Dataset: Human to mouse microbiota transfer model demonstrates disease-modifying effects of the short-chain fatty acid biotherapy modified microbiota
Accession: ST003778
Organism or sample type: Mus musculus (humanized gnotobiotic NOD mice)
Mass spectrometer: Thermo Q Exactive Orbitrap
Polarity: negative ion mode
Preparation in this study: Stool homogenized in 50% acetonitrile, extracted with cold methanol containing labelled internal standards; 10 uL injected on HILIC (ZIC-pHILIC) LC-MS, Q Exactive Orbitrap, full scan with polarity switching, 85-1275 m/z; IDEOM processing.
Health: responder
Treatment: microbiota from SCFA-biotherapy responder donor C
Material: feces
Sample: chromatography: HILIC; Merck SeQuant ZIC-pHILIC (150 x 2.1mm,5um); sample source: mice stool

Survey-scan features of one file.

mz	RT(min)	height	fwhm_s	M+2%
196.000	9.85	4.6e5	14	-
197.118	9.85	3.6e5	49	-
342.080	9.85	3.3e5	16	-
156.030	9.85	3.3e5	28	-
298.093	9.85	3.1e5	65	-
651.310	9.85	2.9e5	15	-
219.175	9.85	2.9e5	116	-
216.034	9.85	2.7e5	11	-
258.051	9.86	1.3e6	15	-
306.057	9.86	1.2e6	12	-
147.045	9.86	8.2e5	15	-
327.044	9.86	5.2e5	14	-
249.007	9.86	3.7e5	20	-
397.126	9.86	3.1e5	15	-
229.108	9.86	3.0e5	15	-
156.078	9.86	2.8e5	12	-
321.082	9.86	2.5e5	19	-
567.135	9.88	2.5e6	102	-
279.039	9.88	6.7e5	14	-
301.035	9.88	6.3e5	30	-
220.064	9.88	5.8e5	25	-
431.096	9.88	3.5e5	16	-
281.035	9.88	3.0e5	11	-
265.044	9.89	1.2e6	12	-
282.029	9.89	4.5e5	15	-
153.019	9.89	3.6e5	17	-
408.177	9.89	3.1e5	41	-
339.132	9.89	2.9e5	9	-
444.124	9.89	2.9e5	8	-
327.072	9.91	9.3e5	17	-
514.325	9.91	4.5e5	46	-
181.018	9.91	4.3e5	14	-
387.140	9.91	3.6e5	29	-
149.045	9.91	3.3e5	18	-
325.140	9.91	3.2e5	91	-
374.157	9.91	2.8e5	12	-
228.051	9.91	2.8e5	19	-
334.114	9.91	2.5e5	12	-
174.099	9.92	2.5e6	14	-
303.157	9.92	6.9e5	22	-
241.072	9.92	6.0e5	31	-
275.077	9.92	4.9e5	51	-
258.110	9.92	4.2e5	17	-
204.065	9.92	3.3e5	12	-
493.098	9.92	3.3e5	27	-
294.098	9.92	3.0e5	38	-
201.060	9.92	2.6e5	19	-
277.105	9.92	2.5e5	25	-
361.114	9.94	1.8e6	24	-
240.088	9.94	1.6e6	47	-
451.066	9.94	1.0e6	18	-
259.118	9.94	9.8e5	12	-
214.045	9.94	8.2e5	15	-
349.114	9.94	6.4e5	18	-
530.128	9.94	6.1e5	13	-
205.035	9.94	3.9e5	37	-
248.056	9.94	3.2e5	12	-
255.124	9.94	3.0e5	15	-
274.105	9.94	2.6e5	14	-
137.024	9.94	2.6e5	19	-
123.045	9.95	9.7e5	16	-
275.102	9.95	9.0e5	19	-
261.134	9.95	5.9e5	13	-
202.036	9.95	4.6e5	5	-
202.103	9.95	4.5e5	9	-
207.029	9.95	3.8e5	5	-
164.095	9.95	3.0e5	10	-
196.993	9.95	2.8e5	15	-
202.115	9.95	2.8e5	17	-
192.067	9.95	2.6e5	31	-
211.061	9.95	2.5e5	14	-
165.023	9.97	2.8e6	33	-
167.035	9.97	1.4e6	17	-
184.073	9.97	7.7e5	23	-
147.030	9.97	6.8e5	31	-
355.198	9.97	3.8e5	45	-
384.141	9.97	2.6e5	6	-
242.103	9.97	2.5e5	22	-
146.046	9.98	8.0e5	25	-
263.023	9.98	4.1e5	15	-
247.028	9.98	3.8e5	15	-
325.115	9.98	2.7e5	5	-
272.077	10.00	2.8e6	57	-
215.104	10.00	4.7e5	26	-
171.041	10.00	3.0e5	10	-
150.056	10.00	2.7e5	25	-
372.221	10.00	2.5e5	15	-
245.139	10.01	2.1e6	13	-
206.976	10.01	6.8e5	14	-
129.019	10.01	4.3e5	58	-
194.046	10.01	3.6e5	25	-
305.161	10.01	3.4e5	134	-
193.050	10.03	2.2e6	20	-
201.113	10.03	2.2e6	16	-
228.979	10.03	1.8e6	14	-
174.041	10.03	1.7e6	15	-
159.030	10.03	1.6e6	25	-
248.114	10.03	1.1e6	19	-
122.066	10.03	6.8e5	15	-
451.193	10.03	6.0e5	17	-
270.062	10.03	5.1e5	20	-
399.188	10.03	3.9e5	24	-
456.118	10.03	3.8e5	11	-
243.098	10.03	2.6e5	12	-
265.119	10.04	1.3e6	12	-
173.082	10.04	9.9e5	37	-
335.125	10.04	3.5e5	51	-
237.088	10.04	3.4e5	31	-
273.081	10.04	3.4e5	17	-
114.020	10.04	3.0e5	14	-
205.051	10.04	2.6e5	12	-
204.981	10.04	2.5e5	12	-
173.540	10.06	1.5e6	21	-
198.077	10.06	1.5e6	17	-
323.077	10.06	1.1e6	28	-
100.053	10.06	5.5e5	20	-
327.118	10.06	5.1e5	17	-
267.018	10.06	3.6e5	43	-
401.157	10.06	3.1e5	22	-
538.127	10.06	2.9e5	13	-
363.140	10.06	2.7e5	12	-
260.077	10.06	2.7e5	61	-
388.111	10.07	1.2e6	16	-
410.076	10.07	7.5e5	12	-
348.088	10.07	3.9e5	28	-
412.055	10.07	2.8e5	11	-
162.056	10.07	2.5e5	21	-
206.989	10.09	1.6e6	12	-
659.333	10.09	5.7e5	17	-
357.250	10.09	4.2e5	15	-
261.098	10.09	3.2e5	52	-
333.131	10.09	2.5e5	9	-
358.173	10.10	3.5e5	16	-
171.030	10.10	3.3e5	26	-
379.151	10.10	3.3e5	16	-
268.971	10.10	3.3e5	14	-
245.078	10.10	3.1e5	17	-
153.023	10.10	2.7e5	7	-
339.133	10.10	2.5e5	6	-
257.114	10.12	4.9e5	19	-
284.077	10.12	4.9e5	75	-
390.131	10.12	3.5e5	19	-
453.101	10.12	3.1e5	15	-
222.100	10.12	2.8e5	15	-
357.129	10.12	2.6e5	15	-
244.082	10.14	2.0e6	54	-
258.098	10.14	8.7e5	32	-
378.130	10.14	5.8e5	16	-
279.096	10.14	3.3e5	18	-
162.960	10.14	3.2e5	16	-
331.104	10.15	6.5e5	15	-
112.052	10.15	5.3e5	16	-
347.124	10.15	4.4e5	20	-
460.194	10.15	4.3e5	17	-
274.141	10.15	2.9e5	9	-
495.119	10.17	1.7e6	20	-
149.072	10.17	9.8e5	17	-
225.077	10.17	4.2e5	8	-
345.131	10.17	3.4e5	19	-
276.073	10.17	2.7e5	17	-
351.119	10.17	2.6e5	6	-
157.013	10.18	1.2e6	15	-
202.035	10.18	8.8e5	15	-
385.093	10.18	6.1e5	19	-
350.135	10.18	3.9e5	20	-
299.124	10.18	3.3e5	22	-
394.135	10.18	2.5e5	15	-
202.103	10.20	1.0e6	9	-
201.051	10.20	9.5e5	17	-
158.046	10.20	8.8e5	37	-
270.073	10.20	5.5e5	15	-
305.116	10.20	4.6e5	13	-
181.050	10.21	1.4e6	16	-
429.161	10.21	3.8e5	16	-
396.152	10.21	3.6e5	35	-
310.065	10.21	3.2e5	11	-
659.764	10.21	2.9e5	16	-
431.177	10.21	2.9e5	12	-
328.103	10.21	2.6e5	5	-
273.110	10.21	2.5e5	6	-
237.041	10.21	2.4e5	23	-
539.140	10.23	8.1e5	13	-
292.104	10.23	7.1e5	35	-
141.019	10.23	6.9e5	17	-
290.124	10.23	3.8e5	33	-
286.105	10.23	3.4e5	8	-
339.118	10.23	3.3e5	23	-
280.083	10.23	3.2e5	86	-
149.082	10.23	3.1e5	19	-
93.045	10.23	2.8e5	17	-
415.087	10.23	2.6e5	16	-
249.061	10.24	2.5e6	18	-
220.073	10.24	1.3e6	22	-
564.143	10.24	8.3e5	26	-
292.082	10.24	5.1e5	29	-
159.066	10.24	3.6e5	15	-
483.236	10.24	3.5e5	20	-
110.036	10.26	1.9e6	15	-
235.082	10.26	1.7e6	49	-
273.038	10.26	1.0e6	19	-
